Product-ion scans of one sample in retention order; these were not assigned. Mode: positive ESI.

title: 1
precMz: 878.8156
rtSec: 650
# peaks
1) 239.2368 3
2) 265.2524 5
3) 267.2678 3
4) 341.3038 2
5) 551.5005 8
6) 575.6650 2
7) 577.5132 96
8) 579.5286 87
9) 603.6035 3
10) 605.5445 100
11) 607.5552 4
12) 861.7842 7
13) 875.9877 6
14) 878.8073 55

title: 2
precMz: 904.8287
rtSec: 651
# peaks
1) 265.2525 6
2) 339.2889 3
3) 341.3045 2
4) 577.5154 33
5) 603.5293 78
6) 605.5445 100
7) 607.1575 5
8) 607.5547 10
9) 631.5622 35
10) 887.8011 14
11) 901.9189 5
12) 904.8235 57

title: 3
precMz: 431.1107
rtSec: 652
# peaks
1) 116.9687 16
2) 134.9777 4
3) 195.0363 68
4) 237.0832 100
5) 431.1101 8

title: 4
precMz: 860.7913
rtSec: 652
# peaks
1) 369.3549 5
2) 537.5169 4
3) 561.5228 30
4) 563.5368 53
5) 565.5524 7
6) 573.4816 4
7) 575.5013 11
8) 587.5368 46
9) 589.5107 2
10) 589.5567 9
11) 601.5184 10
12) 603.5361 2
13) 843.7734 18
14) 860.7905 100

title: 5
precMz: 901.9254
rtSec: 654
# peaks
1) 253.2574 16
2) 565.5251 10
3) 577.6695 15
4) 579.5319 100
5) 580.9072 11
6) 581.1113 12
7) 600.5043 11
8) 601.5121 39
9) 602.5199 68
10) 602.6158 41
11) 603.5308 33
12) 604.5346 49
13) 884.8489 15
14) 884.8889 12

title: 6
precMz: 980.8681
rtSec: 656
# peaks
1) 429.0905 2
2) 504.1085 2
3) 606.5527 2
4) 607.5504 2
5) 623.4988 2
6) 633.5817 3
7) 659.5908 12
8) 661.6036 3
9) 678.5732 3
10) 679.5699 5
11) 681.5815 3
12) 786.6038 3
13) 963.8350 6
14) 980.8607 100

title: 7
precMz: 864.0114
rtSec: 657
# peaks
1) 563.5332 40
2) 564.4949 4
3) 564.5414 66
4) 566.5178 3
5) 576.5014 6
6) 577.5158 7
7) 578.5174 18
8) 578.5568 4
9) 589.5536 35
10) 590.5566 100
11) 604.5247 8
12) 605.5331 4
13) 846.7687 7
14) 846.8041 21

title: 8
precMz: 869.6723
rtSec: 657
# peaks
1) 579.5295 11
2) 580.5356 52
3) 581.5390 100
4) 582.5416 76

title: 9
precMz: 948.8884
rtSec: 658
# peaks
1) 100.1130 6
2) 579.5331 1
3) 601.5024 1
4) 601.5262 2
5) 647.5968 1
6) 871.7165 1
7) 871.7712 10
8) 931.9123 1
9) 948.8881 100

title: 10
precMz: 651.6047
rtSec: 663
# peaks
1) 81.0717 4
2) 135.1178 2
3) 195.0361 17
4) 203.1743 2
5) 237.0886 2
6) 243.2100 3
7) 257.2318 4
8) 349.3122 2
9) 363.3255 27
10) 369.3512 46
11) 375.3226 5
12) 616.4240 2
13) 633.6367 2
14) 651.6057 100

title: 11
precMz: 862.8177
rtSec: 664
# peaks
1) 561.5228 6
2) 563.5371 75
3) 565.5524 38
4) 575.5005 10
5) 577.5156 13
6) 589.5515 96
7) 591.5674 8
8) 603.5329 6
9) 617.5828 2
10) 845.7910 15
11) 862.8141 100

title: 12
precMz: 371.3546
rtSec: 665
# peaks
1) 59.0628 2
2) 116.9682 11
3) 135.1152 2
4) 147.1201 2
5) 148.1219 3
6) 149.1277 2
7) 161.1319 3
8) 162.1363 4
9) 195.0361 25
10) 268.2623 3
11) 268.9483 2
12) 310.9914 7
13) 329.0057 8
14) 371.3570 100

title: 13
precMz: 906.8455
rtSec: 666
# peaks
1) 549.4849 3
2) 577.5174 27
3) 579.5319 6
4) 605.5461 100
5) 607.5616 75
6) 633.5790 33
7) 889.8156 3
8) 903.9232 3
9) 906.8405 78

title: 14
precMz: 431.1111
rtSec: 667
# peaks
1) 116.9681 13
2) 134.9791 3
3) 195.0360 64
4) 237.0835 100
5) 431.1109 11

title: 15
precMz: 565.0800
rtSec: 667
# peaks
1) 116.9686 2
2) 195.0361 26
3) 268.9530 3
4) 310.9974 6
5) 329.0070 13
6) 353.0430 3
7) 371.0528 100
8) 565.0793 9

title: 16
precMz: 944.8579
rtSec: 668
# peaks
1) 575.5013 5
2) 601.5192 4
3) 603.5375 7
4) 643.5578 3
5) 645.5765 22
6) 647.5897 10
7) 649.5895 2
8) 671.5811 8
9) 673.6168 4
10) 926.9297 6
11) 927.8491 2
12) 937.8014 7
13) 937.8459 3
14) 944.8499 100

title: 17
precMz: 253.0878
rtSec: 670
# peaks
1) 59.0639 41
2) 88.9370 2
3) 116.9689 64
4) 134.9792 6
5) 152.9893 2
6) 195.0364 100
7) 253.0896 11

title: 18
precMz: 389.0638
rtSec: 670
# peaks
1) 116.9691 26
2) 134.9794 4
3) 195.0366 100
4) 371.0547 20
5) 389.0649 7

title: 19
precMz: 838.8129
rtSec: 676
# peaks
1) 537.5223 19
2) 551.4992 11
3) 565.5516 100
4) 579.5305 9
5) 593.5782 5
6) 626.9974 6
7) 761.5056 2
8) 779.5959 3
9) 821.0283 4
10) 821.7920 13
11) 838.8007 47

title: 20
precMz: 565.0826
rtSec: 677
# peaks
1) 116.9692 2
2) 195.0351 25
3) 268.9520 3
4) 310.9937 6
5) 329.0066 16
6) 371.0532 100
7) 565.0775 10

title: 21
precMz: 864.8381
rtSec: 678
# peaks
1) 537.5240 2
2) 563.5328 23
3) 565.5529 72
4) 577.5179 21
5) 579.5364 5
6) 591.5181 3
7) 591.5674 100
8) 593.5860 8
9) 605.5464 8
10) 619.5809 6
11) 806.5698 8
12) 847.7948 14
13) 847.8624 2

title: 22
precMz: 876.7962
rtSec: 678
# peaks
1) 575.5043 3
2) 576.5019 2
3) 577.5151 55
4) 578.5192 2
5) 579.5256 4
6) 602.5168 2
7) 603.5288 35
8) 605.5456 1
9) 876.7916 100

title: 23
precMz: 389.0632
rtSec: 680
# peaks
1) 116.9687 25
2) 134.9797 4
3) 195.0359 100
4) 371.0549 21
5) 389.0655 7

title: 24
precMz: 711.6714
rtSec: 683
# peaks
1) 59.0621 37
2) 195.0322 5
3) 468.4128 3
4) 482.9503 3
5) 517.4145 10
6) 619.3551 3
7) 651.2579 3
8) 658.4395 6
9) 676.4459 17
10) 693.3783 2
11) 693.7109 3
12) 694.4423 12
13) 694.5885 8
14) 711.6700 100

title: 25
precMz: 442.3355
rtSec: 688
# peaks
1) 59.0518 11
2) 117.0927 18
3) 175.1323 16
4) 233.1757 8
5) 251.1867 2
6) 291.2211 8
7) 357.1404 4
8) 382.1908 9
9) 383.3186 2
10) 384.2365 3
11) 384.3085 5
12) 425.3086 100
13) 425.3637 4
14) 442.3347 84

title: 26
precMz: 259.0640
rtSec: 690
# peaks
1) 98.9752 7
2) 116.9481 2
3) 126.9703 1
4) 157.9745 14
5) 158.0114 11
6) 159.0147 1
7) 176.0229 2
8) 180.9799 1
9) 198.9513 2
10) 199.0022 3
11) 199.0426 2
12) 217.0189 7
13) 218.0226 13
14) 259.0657 100

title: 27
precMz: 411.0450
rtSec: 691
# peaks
1) 116.9695 2
2) 195.0356 13
3) 217.0180 100
4) 411.0459 19

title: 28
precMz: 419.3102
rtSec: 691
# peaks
1) 57.0730 10
2) 71.0876 10
3) 85.1017 7
4) 127.1473 20
5) 149.0229 88
6) 195.0358 20
7) 275.1614 21
8) 293.1708 22
9) 314.9834 32
10) 359.0552 6
11) 384.2331 10
12) 384.3189 13
13) 402.3602 11
14) 419.3131 100

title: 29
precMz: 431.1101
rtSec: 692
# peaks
1) 116.9682 14
2) 134.9789 3
3) 195.0359 63
4) 237.0829 100
5) 431.1106 9

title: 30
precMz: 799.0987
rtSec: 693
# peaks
1) 217.0176 57
2) 393.0343 3
3) 411.0445 100
4) 587.0560 5
5) 605.0722 31
6) 799.0997 15

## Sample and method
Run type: pooled QC
Method: positive mode
Data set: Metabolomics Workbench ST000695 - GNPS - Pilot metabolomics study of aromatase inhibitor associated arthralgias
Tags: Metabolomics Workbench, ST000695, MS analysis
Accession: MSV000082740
